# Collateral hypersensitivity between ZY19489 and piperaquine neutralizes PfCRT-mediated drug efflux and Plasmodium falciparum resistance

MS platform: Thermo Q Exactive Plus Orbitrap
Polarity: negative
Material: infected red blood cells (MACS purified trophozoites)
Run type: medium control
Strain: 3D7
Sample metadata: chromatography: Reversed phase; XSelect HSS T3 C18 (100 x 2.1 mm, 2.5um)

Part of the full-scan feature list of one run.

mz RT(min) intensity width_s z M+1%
347.248 20.30 7.5e4 8 - -
359.271 20.30 6.9e4 5 - -
664.532 20.30 6.3e4 2 - -
412.272 20.31 3.7e5 7 1 25
377.259 20.31 1.9e5 10 - -
285.208 20.31 1.8e5 5 - -
422.248 20.31 1.5e5 5 - -
434.256 20.31 1.5e5 6 - -
473.280 20.31 1.2e5 16 - -
377.295 20.31 8.2e4 12 - -
390.224 20.31 8.0e4 5 - -
491.291 20.31 6.8e4 10 - -
388.209 20.31 6.2e4 6 - -
486.429 20.31 6.2e4 4 - -
401.303 20.32 4.9e5 8 1 22
350.235 20.32 4.1e5 40 - -
408.277 20.32 3.7e5 9 1 22
446.292 20.32 2.4e5 6 - -
390.267 20.32 2.1e5 14 - -
414.243 20.32 1.7e5 8 - -
474.227 20.32 1.0e5 6 - -
434.293 20.32 8.8e4 15 - -
349.227 20.32 8.1e4 12 - -
493.366 20.32 8.1e4 12 - -
453.290 20.32 8.0e4 5 - -
341.282 20.32 6.9e4 21 - -
419.342 20.32 6.1e4 4 - -
371.256 20.33 5.8e5 5 - -
302.190 20.33 5.8e5 5 1 18
426.243 20.33 3.8e5 6 1 29
347.212 20.33 3.7e5 5 - -
388.283 20.33 1.3e5 5 - -
485.280 20.33 1.2e5 8 - -
349.209 20.33 1.2e5 5 - -
376.227 20.33 7.0e4 34 - -
379.256 20.33 6.7e4 6 - -
492.334 20.33 6.5e4 3 - -
266.213 20.34 6.0e5 6 1 17
345.232 20.34 3.7e5 5 1 20
424.272 20.34 2.9e5 8 1 23
309.256 20.34 1.8e5 5 - -
471.264 20.34 1.3e5 48 - -
257.213 20.34 1.3e5 8 - -
383.329 20.34 9.5e4 4 - -
420.266 20.34 7.5e4 10 - -
353.254 20.34 7.3e4 24 - -
467.269 20.34 7.1e4 29 - -
459.289 20.34 6.6e4 22 - -
509.324 20.34 6.5e4 11 - -
431.314 20.34 6.3e4 7 - -
272.224 20.35 4.4e5 6 1 17
308.201 20.35 2.3e5 5 - -
310.198 20.35 8.2e4 3 - -
401.267 20.35 7.4e4 5 - -
519.345 20.35 7.1e4 71 - -
429.326 20.36 4.8e5 6 1 37
461.304 20.36 2.9e5 8 1 29
400.227 20.36 1.5e5 8 - -
474.264 20.36 1.5e5 9 - -
437.259 20.36 1.2e5 8 - -
416.277 20.36 8.0e4 8 - -
412.227 20.36 7.6e4 10 - -
371.248 20.36 7.5e4 12 - -
393.272 20.36 7.3e4 11 - -
398.311 20.36 6.4e4 6 - -
466.293 20.36 6.4e4 3 - -
403.298 20.37 2.5e5 6 1 25
417.254 20.37 1.5e5 9 - -
406.262 20.37 1.2e5 17 - -
537.428 20.37 9.3e4 7 - -
329.246 20.37 7.9e4 8 - -
442.338 20.37 6.3e4 8 - -
444.390 20.37 6.1e4 11 - -
554.528 20.38 2.5e5 6 1 35
384.232 20.38 1.8e5 8 1 31
460.304 20.38 6.8e4 3 - -
268.156 20.38 6.1e4 6 - -
371.293 20.39 3.4e5 12 1 22
505.330 20.39 1.0e5 60 - -
375.237 20.39 1.0e5 4 - -
417.326 20.39 7.3e4 9 - -
375.266 20.39 4.6e5 5 1 24
334.240 20.39 4.6e5 11 1 22
305.177 20.39 4.2e5 5 1 19
437.340 20.39 2.0e5 10 1 32
441.371 20.39 1.9e5 12 1 28
376.233 20.39 1.9e5 5 - -
398.256 20.39 1.8e5 11 - -
416.303 20.39 1.5e5 6 - -
466.319 20.39 8.7e4 5 - -
414.335 20.39 8.0e4 5 - -
410.304 20.39 7.7e4 11 - -
362.199 20.39 6.9e4 3 - -
431.270 20.39 6.9e4 47 - -
398.175 20.39 6.1e4 3 - -
462.288 20.39 6.1e4 39 - -
417.290 20.40 1.2e5 12 - -
433.249 20.40 1.1e5 10 - -
348.196 20.40 9.0e4 7 - -
277.182 20.40 8.3e4 13 - -
398.275 20.40 7.4e4 7 - -
427.355 20.40 7.1e4 16 - -
391.310 20.40 7.0e4 5 - -
484.413 20.41 3.1e5 7 1 29
415.355 20.41 1.8e5 7 - -
494.398 20.41 1.3e5 8 - -
307.159 20.41 1.3e5 4 - -
460.369 20.41 9.8e4 6 - -
353.282 20.42 6.9e5 13 - -
262.182 20.42 3.9e5 5 1 17
405.291 20.42 8.8e4 10 - -
257.167 20.42 7.7e4 4 - -
465.334 20.43 3.6e5 9 1 28
333.233 20.43 2.9e5 5 - -
466.366 20.43 2.4e5 5 1 27
335.230 20.43 1.1e5 5 - -
269.224 20.43 1.1e5 6 - -
300.174 20.43 8.7e4 6 - -
297.256 20.43 7.9e4 5 - -
319.188 20.43 6.2e4 3 - -
457.402 20.44 5.5e5 6 1 26
441.290 20.44 2.5e5 8 1 30
339.266 20.44 2.2e5 7 - -
467.386 20.44 1.4e5 10 - -
422.340 20.44 8.0e4 5 - -
369.313 20.44 7.7e4 8 - -
433.358 20.45 3.1e5 6 1 25
458.269 20.45 1.8e5 10 - -
368.201 20.45 8.7e4 11 - -
457.329 20.45 8.1e4 24 - -
417.298 20.45 8.0e4 15 - -
424.345 20.46 5.1e5 7 1 24
465.298 20.46 4.3e5 6 1 26
390.339 20.46 1.4e5 5 - -
456.254 20.46 1.4e5 24 - -
482.314 20.46 1.0e5 7 - -
508.413 20.46 7.1e4 4 - -
297.154 20.47 2.7e5 8 1 18
441.254 20.47 2.1e5 7 - -
357.313 20.47 9.5e4 16 - -
480.298 20.47 7.6e4 58 - -
364.262 20.47 6.8e4 5 - -
442.238 20.47 6.6e4 8 - -
331.240 20.47 6.4e4 13 - -
554.492 20.47 6.3e4 9 - -
455.423 20.48 7.4e5 10 1 30
302.235 20.48 6.7e5 5 1 17
354.266 20.48 4.5e5 6 1 22
422.293 20.48 2.2e5 14 - -
405.314 20.48 1.8e5 8 - -
315.255 20.48 1.6e5 5 - -
517.440 20.48 1.6e5 10 1 30
492.407 20.48 1.5e5 13 - -
363.267 20.48 1.3e5 8 - -
474.228 20.48 1.1e5 6 - -
444.254 20.48 8.0e4 8 - -
408.260 20.48 6.6e4 3 - -
443.251 20.48 6.6e4 4 - -
384.277 20.49 1.5e5 39 - -
333.228 20.49 1.3e5 7 - -
446.275 20.49 1.1e5 5 - -
393.296 20.49 8.6e4 21 - -
352.214 20.49 6.8e4 3 - -
410.365 20.49 6.4e4 9 - -
464.303 20.50 4.0e5 6 1 27
379.275 20.50 1.9e5 5 - -
298.240 20.50 1.6e5 7 - -
399.243 20.50 7.4e4 15 - -
267.217 20.50 7.1e4 11 - -
324.255 20.50 6.8e4 28 - -
429.278 20.50 6.3e4 21 - -
428.240 20.50 6.1e4 7 - -
423.288 20.51 2.0e5 60 1 24
254.177 20.51 1.8e5 5 - -
416.313 20.51 1.0e5 8 - -
453.254 20.51 6.5e4 51 - -
269.213 20.52 7.1e5 6 1 19
425.340 20.52 4.9e5 7 1 23
368.245 20.52 3.8e5 6 1 20
414.316 20.52 2.6e5 8 - -
404.222 20.52 1.3e5 6 - -
372.277 20.52 9.6e4 16 - -
393.296 20.52 7.7e4 2 - -
378.230 20.53 4.4e5 6 1 21
374.235 20.53 3.2e5 5 1 21
316.169 20.53 1.1e5 6 - -
537.392 20.53 8.7e4 8 - -
437.376 20.53 8.5e4 7 - -
326.198 20.53 6.7e4 6 - -
393.350 20.54 4.0e5 6 1 25
354.185 20.54 7.3e4 5 - -
433.309 20.55 4.8e5 5 1 26
397.308 20.55 4.6e5 7 1 24
335.212 20.55 3.6e5 10 1 16
523.377 20.55 3.2e5 5 - -
469.285 20.55 2.7e5 6 1 23
407.293 20.55 2.5e5 14 1 27
254.250 20.55 2.2e5 5 - -
493.330 20.55 2.1e5 9 1 30
475.319 20.55 1.8e5 20 - -
526.460 20.55 1.7e5 21 1 33
531.456 20.55 1.6e5 10 - -
408.240 20.55 1.0e5 8 - -
400.308 20.55 9.9e4 13 - -
559.353 20.55 9.0e4 5 - -
375.261 20.55 6.6e4 5 - -
481.402 20.56 6.3e5 12 1 29
359.256 20.56 6.0e5 5 1 17
365.282 20.56 5.3e5 6 1 22
401.259 20.56 3.8e5 11 - -
362.235 20.56 3.3e5 6 1 25
362.271 20.56 1.7e5 5 - -
374.248 20.56 1.3e5 12 - -
372.240 20.56 1.2e5 12 - -
403.256 20.56 1.2e5 9 - -
290.177 20.56 7.7e4 11 - -
345.241 20.56 7.6e4 6 - -
399.360 20.56 7.4e4 6 - -
267.197 20.56 6.1e4 8 - -
305.177 20.57 3.6e5 6 1 20
420.277 20.57 2.9e5 21 1 25
398.292 20.57 1.8e5 29 - -
420.361 20.57 1.3e5 6 1 33
414.299 20.57 1.2e5 6 - -
358.240 20.57 8.5e4 7 - -
313.182 20.58 3.0e5 5 1 23
455.270 20.58 2.0e5 48 1 28
460.308 20.58 1.6e5 5 - -
320.201 20.58 1.6e5 5 - -
436.264 20.58 9.4e4 4 - -
263.166 20.58 7.1e4 5 - -
285.227 20.58 7.0e4 5 - -
427.275 20.58 6.7e4 12 - -
524.444 20.58 6.1e4 13 - -
479.314 20.59 2.2e5 52 1 28
366.266 20.59 1.5e5 15 - -
429.371 20.59 1.3e5 10 - -
491.351 20.59 1.0e5 58 - -
535.377 20.59 7.5e4 8 - -
472.413 20.59 7.4e4 9 - -
334.204 20.59 6.3e4 5 - -
441.371 20.60 2.2e5 7 1 28
303.238 20.60 7.6e4 4 - -
426.287 20.60 7.1e4 22 - -
389.282 20.62 1.8e5 7 - -
503.314 20.62 7.5e4 46 - -
365.318 20.62 7.1e4 5 - -
459.325 20.62 6.2e4 18 - -
477.335 20.63 2.6e5 15 1 29
344.224 20.63 1.7e5 6 - -
346.261 20.63 1.6e5 6 - -
453.290 20.63 1.5e5 6 1 33
300.219 20.63 1.2e5 7 - -
433.249 20.63 1.2e5 6 - -
417.290 20.63 9.2e4 8 - -
329.246 20.63 8.5e4 8 - -
393.296 20.63 7.9e4 7 - -
488.243 20.63 6.3e4 4 - -
323.235 20.64 2.3e5 6 1 23
431.342 20.64 2.0e5 6 1 24
532.390 20.64 7.2e4 10 - -
428.259 20.65 3.6e5 5 1 24
460.249 20.65 1.9e5 10 1 23
452.303 20.65 1.9e5 6 - -
433.321 20.65 1.2e5 7 - -
411.361 20.65 1.1e5 8 - -
437.281 20.65 7.0e4 3 - -
400.271 20.65 6.9e4 53 - -
371.248 20.65 6.5e4 19 - -
332.261 20.65 6.3e4 5 - -
498.429 20.66 1.9e5 26 1 31
299.224 20.66 8.5e4 5 - -
406.261 20.66 7.3e4 6 - -
271.229 20.67 4.4e5 8 1 20
431.306 20.67 1.7e5 8 1 25
438.288 20.67 1.6e5 13 - -
331.240 20.67 8.4e4 7 - -
428.322 20.67 7.9e4 33 - -
279.209 20.67 6.6e4 9 - -
421.309 20.68 6.3e5 8 1 26
433.358 20.68 4.3e5 6 1 25
385.345 20.68 4.1e5 5 1 26
554.528 20.68 1.3e5 6 - -
440.314 20.68 1.2e5 6 - -
476.291 20.68 1.0e5 4 - -
447.362 20.68 8.4e4 4 - -
393.295 20.68 8.3e4 8 - -
391.262 20.68 7.9e4 29 - -
283.240 20.68 6.9e4 9 - -
333.256 20.68 6.3e4 8 - -
414.335 20.69 3.6e5 5 1 24
309.175 20.69 3.5e5 5 - -
390.291 20.69 3.3e5 5 - -
403.238 20.69 2.7e5 10 1 20
473.397 20.69 1.4e5 15 - -
256.193 20.69 1.4e5 5 - -
354.314 20.69 9.9e4 5 - -
336.196 20.69 7.7e4 5 - -
413.267 20.69 6.2e4 17 - -
427.283 20.70 5.4e5 9 1 23
348.256 20.70 4.3e5 8 1 23
360.241 20.70 2.3e5 6 1 20
328.250 20.71 6.2e5 6 1 21
449.304 20.71 5.1e5 6 1 27
353.282 20.71 4.5e5 10 1 21
485.280 20.71 3.0e5 5 1 25
457.285 20.71 3.0e5 14 1 25
252.161 20.71 1.9e5 8 - -
391.257 20.71 1.4e5 6 - -
407.251 20.71 9.5e4 15 - -
430.302 20.71 8.1e4 8 - -
368.249 20.71 7.3e4 7 - -
393.272 20.71 6.8e4 12 - -
523.377 20.72 3.8e5 6 1 33
336.256 20.72 2.4e5 15 1 20
383.293 20.72 2.3e5 26 1 24
346.240 20.72 1.7e5 6 - -
394.274 20.72 1.1e5 10 - -
297.244 20.72 9.1e4 5 - -
281.224 20.72 7.8e4 19 - -
559.353 20.72 7.3e4 4 - -
362.248 20.73 2.8e5 6 1 23
388.228 20.73 2.2e5 6 1 24
430.282 20.73 2.1e5 6 1 28
390.267 20.73 1.3e5 14 - -
406.238 20.73 1.1e5 7 - -
489.335 20.73 1.1e5 57 - -
410.212 20.73 6.8e4 4 - -
279.164 20.74 3.4e5 5 1 16
450.288 20.74 2.7e5 19 1 25
390.339 20.74 1.4e5 5 - -
272.224 20.74 8.1e4 6 - -
357.277 20.75 4.4e5 8 1 21
330.230 20.75 1.6e5 12 - -
334.288 20.75 1.3e5 6 - -
361.264 20.77 6.7e5 5 1 21
368.245 20.77 2.4e5 6 1 22
414.288 20.77 1.3e5 36 - -
417.324 20.77 1.3e5 14 - -
325.287 20.77 7.8e4 5 - -
449.340 20.77 6.2e4 32 - -
393.287 20.78 1.6e5 43 - -
317.213 20.78 7.0e4 5 - -
419.293 20.78 3.9e5 14 1 25
481.330 20.78 3.0e5 16 1 28
357.241 20.78 2.5e5 6 1 20
537.427 20.78 9.4e4 11 - -
787.699 20.78 8.8e4 8 1 50
517.440 20.79 4.1e5 9 1 31
337.287 20.79 3.1e5 6 1 24
379.262 20.79 2.1e5 6 1 25
439.283 20.79 1.4e5 6 - -
376.251 20.79 1.2e5 19 - -
547.359 20.79 9.9e4 6 - -
430.310 20.79 9.9e4 9 - -
361.272 20.79 8.4e4 9 - -
449.316 20.79 8.3e4 8 - -
279.197 20.79 6.4e4 4 - -
477.311 20.79 6.4e4 9 - -
354.266 20.80 5.0e5 6 1 22
373.264 20.80 2.5e5 7 1 19
454.355 20.80 2.3e5 8 1 28
551.411 20.80 1.4e5 9 - -
516.444 20.80 1.1e5 8 - -
382.298 20.80 1.0e5 8 - -
309.219 20.81 1.3e5 6 - -
503.351 20.81 8.8e4 35 - -
372.256 20.81 7.6e4 5 - -
415.238 20.81 6.9e4 5 - -
596.575 20.82 5.6e5 7 1 40
264.198 20.82 1.9e5 13 - -
466.366 20.82 1.6e5 6 - -
449.353 20.82 8.7e4 18 - -
401.282 20.82 8.6e4 24 - -
345.196 20.82 7.5e4 5 - -
367.245 20.83 7.5e5 49 - -
459.301 20.83 2.5e5 24 - -
353.202 20.83 2.0e5 5 - -
421.381 20.83 2.0e5 14 1 27
451.356 20.83 1.7e5 6 1 24
411.324 20.83 1.5e5 11 - -
471.301 20.83 1.4e5 8 - -
293.188 20.83 1.3e5 5 - -
658.593 20.83 1.0e5 6 - -
389.246 20.83 8.8e4 6 - -
439.319 20.84 3.7e5 18 1 23
377.274 20.84 2.3e5 51 - -
415.275 20.84 1.1e5 14 - -
542.455 20.84 8.9e4 55 - -
510.418 20.84 8.7e4 7 - -
364.287 20.84 8.3e4 9 - -
410.293 20.84 7.8e4 16 - -
496.293 20.84 7.4e4 6 - -
376.323 20.85 6.0e5 6 1 27
485.280 20.85 4.5e5 5 1 27
403.298 20.85 4.2e5 9 - -
413.340 20.85 3.1e5 6 1 25
413.376 20.85 3.0e5 10 1 27
389.296 20.85 1.6e5 6 - -
410.212 20.85 1.4e5 5 - -
